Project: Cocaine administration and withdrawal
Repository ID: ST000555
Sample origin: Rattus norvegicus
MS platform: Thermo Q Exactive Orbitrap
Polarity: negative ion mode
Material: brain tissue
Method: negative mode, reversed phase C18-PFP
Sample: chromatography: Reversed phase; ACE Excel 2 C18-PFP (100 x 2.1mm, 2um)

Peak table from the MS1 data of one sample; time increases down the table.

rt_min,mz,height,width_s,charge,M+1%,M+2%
0.59,133.0,4.2e5,2,1,5,-
0.59,117.0,1.0e5,3,-,-,-
0.60,147.0,1.8e6,3,1,6,1
0.60,96.9,9.8e5,2,1,0,2
0.60,171.0,7.4e5,2,1,3,-
0.60,292.8,5.9e5,2,-,-,-
0.60,366.7,3.8e5,2,1,5,3
0.60,129.0,3.3e5,3,1,8,12
0.60,259.0,1.9e5,3,1,10,8
0.60,390.7,1.8e5,2,1,2,4
0.60,356.9,1.6e5,2,-,-,-
0.60,464.6,1.3e5,2,-,-,-
0.60,115.0,1.2e5,3,1,8,-
0.60,343.0,1.2e5,2,-,-,-
0.60,440.7,9.8e4,2,1,11,-
0.60,454.8,9.5e4,2,-,-,-
0.60,103.0,8.9e4,3,-,-,-
0.60,488.7,8.1e4,3,-,-,-
0.60,101.0,7.8e4,2,-,-,-
0.60,269.0,6.9e5,2,1,4,-
0.60,300.0,2.6e5,2,1,10,-
0.60,397.9,2.1e5,2,1,27,-
0.60,177.0,8.6e4,2,-,-,-
0.60,495.7,7.6e4,2,1,20,-
0.60,174.0,7.5e4,2,-,-,-
0.60,145.0,6.8e4,2,-,-,-
0.61,430.9,1.2e5,3,-,-,-
0.61,531.7,6.5e4,2,-,-,-
0.61,188.0,6.0e4,2,-,-,-
0.62,244.0,3.4e5,2,-,-,-
0.62,140.0,1.5e5,2,1,4,-
0.62,238.0,1.1e5,2,1,6,-
0.62,146.0,3.0e6,2,-,-,-
0.62,333.1,2.2e6,2,1,10,3
0.62,102.0,2.5e5,2,-,-,-
0.62,132.0,2.0e5,2,-,-,-
0.62,258.0,2.0e5,2,-,-,-
0.62,128.0,1.3e5,2,-,-,-
0.62,289.1,1.0e5,2,1,22,-
0.62,329.0,8.4e4,2,-,-,-
0.62,287.0,6.1e4,2,-,-,-
0.62,426.9,5.9e4,2,1,14,-
0.62,469.9,5.8e4,2,1,13,-
0.63,195.0,1.6e6,2,1,7,2
0.63,390.9,1.0e5,1,1,23,-
0.63,308.1,7.5e4,2,-,-,-
0.63,218.1,6.6e4,2,1,15,22
0.63,165.0,3.5e5,2,1,7,-
0.63,135.0,1.4e5,2,-,-,-
0.63,315.0,7.1e4,2,-,-,-
0.65,104.1,1.8e5,2,-,-,-
0.65,89.0,1.3e6,2,1,4,-
0.65,124.0,4.8e5,4,-,-,-
0.65,245.0,1.5e5,2,1,19,11
0.65,236.1,7.7e4,2,1,22,-
0.65,131.1,5.5e4,5,-,-,-
0.66,214.0,6.1e5,2,1,9,4
0.66,88.0,3.6e5,2,-,-,-
0.67,145.1,2.1e5,3,-,-,-
0.67,393.9,8.0e4,2,1,32,-
0.67,304.2,6.0e4,3,-,-,-
0.67,118.0,7.6e5,2,-,-,-
0.67,298.0,2.8e5,2,1,17,-
0.67,305.1,2.4e5,2,1,25,17
0.67,286.1,8.3e4,2,-,-,-
0.67,268.0,7.4e4,3,-,-,-
0.68,179.0,1.8e6,2,1,8,12
0.68,186.1,7.0e5,2,1,9,-
0.68,366.0,4.1e5,2,1,20,8
0.68,185.1,2.4e5,2,-,-,-
0.68,161.0,1.6e5,3,-,-,-
0.68,332.1,1.5e5,2,-,-,-
0.68,101.0,1.5e5,3,-,-,-
0.68,117.0,8.7e4,3,-,-,-
0.68,184.2,7.7e4,2,-,-,-
0.68,435.9,7.5e4,2,1,31,-
0.68,93.1,6.9e4,3,-,-,-
0.68,92.0,6.8e4,2,-,-,-
0.68,381.0,6.0e4,2,-,-,-
0.68,123.1,5.6e4,2,-,-,-
0.69,358.9,3.0e5,2,1,25,-
0.69,119.0,2.4e5,2,1,9,7
0.69,325.1,1.8e5,2,1,19,13
0.69,113.1,1.5e5,2,1,11,14
0.69,373.1,1.4e5,2,1,34,26
0.69,365.2,1.4e5,2,-,-,-
0.69,396.9,8.8e4,2,1,30,-
0.69,143.0,7.4e4,3,-,-,-
0.69,404.0,7.0e4,2,-,-,-
0.69,278.9,6.1e4,2,-,-,-
0.69,372.0,6.0e4,2,-,-,-
0.69,260.9,5.5e4,4,-,-,-
0.70,164.0,3.5e5,2,1,20,9
0.70,344.0,3.0e5,2,1,14,14
0.70,351.1,1.5e5,2,1,22,-
0.70,87.0,1.0e5,2,-,-,-
0.70,250.1,6.3e4,2,-,-,-
0.70,155.1,4.5e5,2,1,8,-
0.70,308.1,1.3e5,2,-,-,-
0.70,376.1,1.2e5,2,1,14,-
0.70,314.9,1.1e5,2,-,-,-
0.70,353.0,8.2e4,2,1,29,-
0.70,347.1,7.0e4,2,-,-,-
0.71,173.1,4.3e5,2,1,10,9
0.71,128.0,3.9e5,2,-,-,-
0.71,357.1,6.7e4,1,-,-,-
0.72,167.0,5.6e6,2,1,7,1
0.72,335.0,1.3e6,2,1,14,2
0.72,676.4,8.9e4,1,-,-,-
0.72,502.7,5.6e4,2,1,20,-
0.72,502.0,5.6e4,2,-,-,-
0.73,91.0,2.6e6,2,1,4,-
0.73,154.0,5.3e5,4,-,-,-
0.73,509.0,4.1e5,2,1,18,6
0.73,135.0,2.3e5,2,1,6,-
0.73,438.1,6.2e4,2,1,27,-
0.74,612.0,1.5e5,2,1,26,4
0.74,953.9,1.0e5,2,1,38,19
0.74,715.1,6.2e4,2,1,43,-
0.74,221.1,6.1e4,3,-,-,-
0.74,779.8,5.5e4,2,1,22,-
0.75,341.0,6.0e5,3,1,12,-
0.75,683.0,3.0e5,3,1,24,12
0.75,496.1,2.4e5,2,1,28,6
0.75,161.0,2.0e5,3,1,8,4
0.75,786.0,1.3e5,2,1,25,10
0.75,515.1,9.9e4,4,1,38,-
0.75,889.1,7.1e4,2,1,36,12
0.75,114.0,5.6e5,2,1,8,1
0.75,375.1,7.5e4,2,-,-,-
0.77,166.0,6.4e4,2,-,-,-
0.81,253.1,9.8e5,2,1,9,3
0.81,507.0,8.7e4,2,1,20,5
0.81,427.1,7.3e4,2,1,24,6
0.82,173.1,1.7e5,3,-,-,-
0.83,677.1,1.1e5,3,1,29,9
0.84,503.1,1.0e6,4,1,18,5
0.86,389.1,1.2e5,2,1,23,3
0.87,116.0,5.8e5,2,1,6,1
0.87,196.0,6.6e4,2,-,-,-
0.90,179.0,1.6e5,2,1,9,-
0.92,304.0,8.8e4,3,1,13,7
0.93,151.0,5.8e5,2,1,6,1
0.94,817.0,1.3e5,2,1,33,10
0.94,533.8,9.8e4,2,1,21,5
0.94,665.0,5.4e5,3,1,24,8
0.94,382.1,4.5e5,2,1,17,3
0.97,415.2,6.3e4,4,1,16,5
0.98,196.0,3.3e5,2,1,11,2
0.98,862.1,5.7e4,3,1,39,11
0.98,190.0,6.9e4,2,1,10,-
1.01,665.1,5.1e5,3,1,24,7
1.01,283.1,1.0e5,2,1,9,3
1.03,226.1,5.6e4,2,1,17,-
1.05,181.0,1.9e5,2,1,8,-
1.05,111.0,6.1e4,2,-,-,-
1.05,243.1,6.9e4,3,1,12,-
1.07,192.0,3.4e5,2,1,12,3
1.07,147.1,6.3e4,2,-,-,-
1.08,151.0,5.1e5,2,1,9,6
1.08,148.0,2.8e5,3,1,10,-
1.09,979.1,1.2e5,2,1,36,19
1.09,349.2,8.4e4,2,1,15,4
1.10,976.0,9.3e4,2,1,31,-
1.15,827.1,1.0e6,5,1,31,11
1.15,183.0,1.0e5,5,1,13,-
1.15,165.0,5.8e4,6,1,12,-
1.16,755.1,9.4e4,3,1,25,7
1.24,168.0,6.0e4,2,1,16,-
1.26,135.0,1.0e5,3,1,7,-
1.26,180.0,9.1e4,3,1,13,-
1.31,989.1,1.4e6,4,1,39,12
1.31,223.1,1.5e5,2,1,13,2
1.32,242.1,1.8e5,2,1,13,3
1.38,130.0,7.1e5,2,1,8,1
1.38,818.3,3.8e5,2,1,19,4
1.38,818.9,2.5e5,3,-,-,-
1.38,737.3,1.8e5,2,1,27,-
1.38,236.1,8.0e4,2,1,10,-
1.39,899.3,4.3e5,2,-,-,-
1.40,278.1,3.5e5,2,1,12,4
1.40,557.0,2.0e5,2,1,19,5
1.40,899.9,2.0e5,3,-,-,-
1.41,980.4,2.9e5,2,1,40,6
1.41,318.0,7.1e4,2,1,16,8
1.42,521.9,1.6e5,1,1,23,4
1.44,243.0,9.6e5,2,1,11,2
1.44,133.1,7.7e5,2,1,7,-
1.44,486.9,5.4e5,1,1,18,5
1.44,111.0,5.2e5,2,-,-,-
1.44,377.1,6.8e4,1,1,17,-
1.44,393.1,5.8e4,1,1,24,12
1.44,374.0,7.6e4,2,1,19,7
1.45,130.0,1.1e6,2,1,7,-
1.45,179.0,7.4e4,2,1,10,-
1.45,553.9,7.1e4,2,-,-,-
1.46,310.1,7.4e4,2,1,12,9
1.46,462.0,6.7e4,2,1,21,-
1.46,218.1,1.6e6,2,1,10,2
1.46,437.0,3.9e5,2,1,20,3
1.48,257.0,1.1e5,2,1,13,-
1.48,232.0,7.6e4,2,1,13,7
1.48,476.1,6.3e4,1,1,24,6
1.48,384.1,9.3e4,1,1,20,-
1.48,204.0,8.8e4,2,1,12,-
1.50,247.0,7.9e4,2,1,13,10
1.51,443.2,2.0e5,1,1,24,6
1.52,314.1,7.5e4,2,1,16,-
1.53,216.1,5.7e4,1,1,12,-
1.55,405.1,2.5e5,2,1,19,4
1.56,673.1,1.4e5,1,1,34,7
1.57,267.1,2.6e6,2,1,12,2
1.57,535.0,4.1e5,2,1,23,5
1.57,802.9,2.3e5,2,1,39,13
1.57,275.2,1.2e5,2,1,15,-
1.58,697.0,6.9e4,2,1,30,8
1.59,429.2,8.6e4,2,1,21,5
1.60,283.1,2.0e5,3,1,14,2
1.60,380.2,1.2e5,2,1,20,3
1.61,412.1,1.0e5,2,1,19,10
1.62,282.1,7.7e5,2,-,-,-
1.62,565.0,8.0e4,2,1,26,-
1.62,203.0,7.7e4,2,1,11,8
1.62,848.0,5.5e4,2,1,50,12
1.67,344.0,7.5e4,2,1,19,10
1.67,274.1,8.4e4,2,1,12,5
1.68,210.0,1.7e5,2,1,13,2
1.68,192.1,5.6e4,2,1,16,-
1.70,176.1,5.9e4,5,1,11,3
1.72,369.1,1.4e5,2,1,19,5
1.72,314.0,9.0e4,2,1,21,-
1.73,238.1,8.5e4,2,1,20,-
1.77,416.2,8.9e4,2,1,19,17
1.79,252.1,7.7e4,2,1,16,4
1.81,369.1,1.6e5,2,1,17,5
1.81,585.0,7.9e5,2,1,20,5
1.81,292.1,6.6e5,2,1,13,2
1.81,900.0,7.9e4,2,1,48,-
1.81,202.1,6.6e4,2,1,19,-
1.82,207.1,9.1e4,2,-,-,-
1.82,584.4,7.3e4,3,-,-,-
1.84,233.0,3.8e5,2,1,8,6
1.86,296.1,1.2e5,2,1,13,3
1.86,364.2,6.7e4,2,1,18,8
1.88,411.1,5.5e4,2,1,16,-
1.93,172.1,9.7e5,2,1,10,1
1.93,249.1,6.0e4,2,1,18,-
1.94,188.1,1.6e5,2,1,12,2
1.94,171.1,6.5e4,3,-,-,-
1.95,368.2,9.2e4,2,-,-,-
1.96,164.0,1.5e6,2,1,11,1
1.96,274.0,3.3e5,2,1,12,6
1.97,434.1,6.1e4,2,1,17,9
1.97,217.0,8.8e4,2,1,10,-
1.98,222.0,1.6e5,2,1,12,3
1.98,178.1,5.5e4,2,1,12,-
2.03,345.1,6.3e4,2,1,19,-
2.07,258.0,2.0e5,2,1,13,5
2.07,518.2,1.9e5,2,1,27,6
2.07,235.1,5.7e4,2,-,-,-
2.12,188.0,4.5e5,2,1,10,1
2.12,326.1,3.2e5,2,1,16,3
2.12,515.0,1.3e5,2,1,32,5
2.12,144.1,8.5e4,2,1,9,-
2.12,653.0,8.2e4,2,1,28,8
2.15,518.3,6.3e4,2,1,19,7
2.15,683.0,9.9e4,2,1,30,11
2.16,712.9,1.0e6,2,1,30,7
2.16,356.2,1.7e6,2,1,18,3
2.16,712.3,1.9e5,2,-,-,-
2.16,721.9,1.8e5,2,1,38,-
2.17,208.1,3.1e6,2,1,13,2
2.17,574.0,2.3e5,2,1,34,7
2.17,565.9,1.3e5,2,1,24,8
2.17,563.6,6.9e4,1,-,-,-
2.18,417.1,7.4e5,2,1,26,7
2.18,365.1,5.4e5,2,1,19,4
2.18,207.3,4.2e5,2,-,-,-
2.18,416.2,2.5e5,2,-,-,-
2.18,648.4,1.0e5,2,1,50,23
2.18,560.9,7.6e4,2,1,41,-
2.19,500.3,6.4e4,2,1,25,12
2.19,643.3,6.4e4,2,1,44,22
2.19,549.3,5.8e4,2,1,41,-
2.19,412.1,2.7e5,2,1,43,-
2.19,272.2,9.8e4,2,1,16,-
2.19,411.3,9.5e4,2,-,-,-
2.19,568.8,6.4e4,2,-,-,-
2.20,203.1,3.2e6,2,1,16,2
2.20,407.0,8.5e5,2,1,24,4
2.20,544.1,2.4e5,2,1,33,8
2.20,427.2,1.1e5,2,1,27,-
2.20,633.3,1.5e5,2,1,46,27
2.20,429.2,8.1e4,3,1,34,7
2.21,241.2,7.0e4,2,1,15,5
2.21,222.1,6.7e4,2,1,18,-
2.25,356.1,1.8e5,2,1,17,8
2.28,249.1,1.8e5,2,1,14,-
2.30,176.0,1.9e5,2,1,11,-
2.32,194.1,9.7e5,2,1,11,1
2.32,389.0,6.3e4,2,1,25,-
2.42,269.1,5.8e4,2,1,20,10
2.46,224.0,6.2e4,2,-,-,-
2.54,202.1,6.6e4,4,-,-,-
2.62,414.2,3.2e5,3,1,19,4
2.64,389.1,3.8e5,2,1,19,8
2.68,422.1,6.2e4,6,1,28,-
2.68,225.2,6.0e4,21,1,18,-
2.71,236.1,7.1e4,2,1,14,-
2.72,446.1,9.3e4,2,1,23,9
2.74,414.1,3.1e5,2,1,24,5
2.74,814.9,9.0e4,2,1,42,17
2.76,187.0,1.1e5,2,1,9,7
2.77,400.2,4.5e5,2,1,22,5
2.77,800.9,1.0e5,2,1,44,16
2.83,739.1,1.4e5,2,1,23,2
2.91,198.0,5.5e6,2,1,10,29
2.91,396.8,1.0e6,2,1,29,-
2.91,398.9,5.0e5,2,1,30,19
2.91,419.1,1.1e5,2,1,27,-
2.91,471.2,1.1e5,2,1,31,11
2.91,818.9,8.4e4,2,1,68,-
2.91,821.0,7.7e4,2,1,48,-
2.91,421.1,6.9e4,2,1,31,21
2.91,618.2,6.4e4,2,1,42,-
2.91,620.2,6.1e4,2,1,53,-
2.93,736.0,1.1e5,2,1,15,-
2.93,371.1,6.0e4,2,1,29,10
2.93,738.0,5.8e4,2,1,41,19
2.94,360.1,6.5e5,4,1,18,-
2.94,783.4,2.5e5,2,1,30,10
2.94,362.1,2.0e5,4,1,24,3
2.94,245.1,1.8e5,2,1,16,1
2.94,898.0,8.1e4,2,1,42,-
2.94,537.1,7.9e4,2,1,33,13
2.94,720.9,3.1e5,3,1,41,-
2.94,723.0,1.7e5,3,1,35,-
2.94,606.0,9.4e4,2,1,31,-
3.01,255.1,7.6e5,2,1,14,2
3.01,750.9,2.8e5,2,1,40,15
3.01,375.2,6.5e4,2,1,19,-
3.08,970.1,6.8e4,2,1,37,-
3.09,265.1,3.2e5,2,1,15,6
3.10,293.1,8.7e4,2,1,18,9
3.13,226.0,1.0e5,2,1,23,-
3.14,488.8,1.5e5,2,1,22,5
3.14,509.0,6.0e4,3,1,32,-
3.14,242.0,1.0e6,2,1,15,-
3.14,244.0,9.6e5,2,1,10,1
3.14,486.8,2.4e5,2,1,28,-
3.14,484.8,1.3e5,2,-,-,-
3.14,486.1,7.9e4,2,-,-,-
3.15,528.3,1.2e5,2,1,29,7
3.23,946.5,6.7e4,3,1,47,13
3.28,337.1,1.6e5,2,1,22,3
3.41,935.2,1.7e5,3,1,40,7
3.46,895.1,3.1e5,2,1,27,-
3.46,596.7,1.0e5,2,1,4,-
3.46,952.1,7.3e4,3,1,27,-
3.46,850.7,7.0e4,2,1,19,-
3.50,329.2,5.9e4,2,1,18,7
3.53,723.4,1.5e5,2,1,4,-
3.53,964.5,6.4e4,2,1,35,-
3.60,798.8,5.5e4,2,-,-,-
3.62,451.4,1.5e5,2,1,26,5
3.62,513.0,8.7e4,2,1,36,8
3.68,915.7,5.5e4,3,1,31,7
3.70,112.0,1.4e5,275,-,-,-
3.82,615.0,9.2e4,2,-,-,-
3.82,869.5,8.6e4,2,1,45,17
3.82,457.2,6.2e4,2,1,26,10
3.84,665.8,8.2e4,2,-,-,-
3.91,796.3,6.6e4,3,1,6,-
3.91,596.9,1.5e5,2,1,3,-
3.91,795.9,7.3e4,3,-,-,-
3.96,680.3,1.1e5,3,1,6,-
4.08,158.2,2.5e6,2,1,8,1
4.08,157.2,3.5e5,3,-,-,-
4.08,156.3,7.8e4,2,-,-,-
4.11,487.3,9.4e5,2,1,29,5
4.11,243.3,3.2e5,2,1,7,-
4.11,509.3,1.1e5,2,1,33,9
4.11,975.4,1.0e5,2,1,62,17
4.11,997.4,6.4e4,2,1,60,16
4.13,283.2,1.6e5,2,1,15,2
4.18,444.3,1.1e5,2,1,34,-
4.40,285.2,4.4e5,2,1,19,3
4.45,309.2,7.4e4,2,1,19,9
4.45,444.3,6.5e4,2,1,28,-
4.45,471.3,5.8e4,2,1,36,10
4.51,976.8,8.6e4,3,1,3,-
4.52,471.3,1.1e5,2,1,24,-
4.53,333.2,1.4e5,2,1,24,5
4.62,335.2,7.9e4,2,1,24,13
4.65,293.1,5.5e5,2,1,21,3
4.67,311.2,8.6e5,2,1,18,3
4.67,155.2,8.3e4,2,-,-,-
4.67,333.3,6.9e4,2,1,29,-
4.68,243.2,2.1e5,2,1,13,2
4.81,380.0,1.0e5,2,1,25,-
